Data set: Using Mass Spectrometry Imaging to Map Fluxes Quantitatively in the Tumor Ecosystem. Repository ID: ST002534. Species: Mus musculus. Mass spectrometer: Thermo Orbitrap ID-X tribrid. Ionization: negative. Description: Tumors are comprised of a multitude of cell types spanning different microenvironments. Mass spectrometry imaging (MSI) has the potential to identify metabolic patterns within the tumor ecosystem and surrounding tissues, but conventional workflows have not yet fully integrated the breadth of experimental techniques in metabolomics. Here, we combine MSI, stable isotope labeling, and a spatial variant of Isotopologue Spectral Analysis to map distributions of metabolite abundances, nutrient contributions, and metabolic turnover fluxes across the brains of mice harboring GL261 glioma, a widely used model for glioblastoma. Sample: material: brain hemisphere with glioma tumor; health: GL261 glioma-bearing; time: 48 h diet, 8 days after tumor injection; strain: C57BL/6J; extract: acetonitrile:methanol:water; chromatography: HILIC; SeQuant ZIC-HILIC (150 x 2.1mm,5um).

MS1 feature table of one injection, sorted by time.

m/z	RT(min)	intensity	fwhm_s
256.050	5.31	1.7e3	13
94.030	5.31	1.6e3	46
180.065	5.34	2.6e4	9
101.023	5.34	1.4e4	7
222.095	5.34	1.3e4	6
187.109	5.34	7.1e3	11
146.082	5.34	6.4e3	7
283.078	5.34	4.2e3	9
211.084	5.34	3.6e3	9
102.020	5.34	2.8e3	24
135.045	5.34	2.0e3	102
391.155	5.34	1.8e3	7
87.009	5.37	2.8e4	32
93.001	5.37	2.5e4	50
206.104	5.37	2.5e4	9
96.978	5.37	2.0e4	22
262.130	5.37	1.3e4	7
354.032	5.37	7.5e3	9
390.098	5.37	7.2e3	11
163.040	5.37	7.1e3	7
173.009	5.37	6.1e3	13
502.279	5.37	6.1e3	9
185.007	5.37	5.4e3	11
100.986	5.37	4.3e3	16
141.017	5.37	3.7e3	13
211.001	5.37	3.6e3	11
237.062	5.37	3.6e3	13
94.984	5.37	3.3e3	13
544.307	5.37	3.2e3	7
522.245	5.37	3.0e3	7
142.999	5.37	2.5e3	7
663.380	5.37	2.5e3	7
330.061	5.37	2.5e3	9
159.078	5.37	2.5e3	9
168.050	5.37	2.4e3	35
225.038	5.37	2.3e3	9
363.154	5.37	1.9e3	7
79.957	5.37	1.9e3	11
160.062	5.37	1.8e3	7
256.086	5.37	1.6e3	11
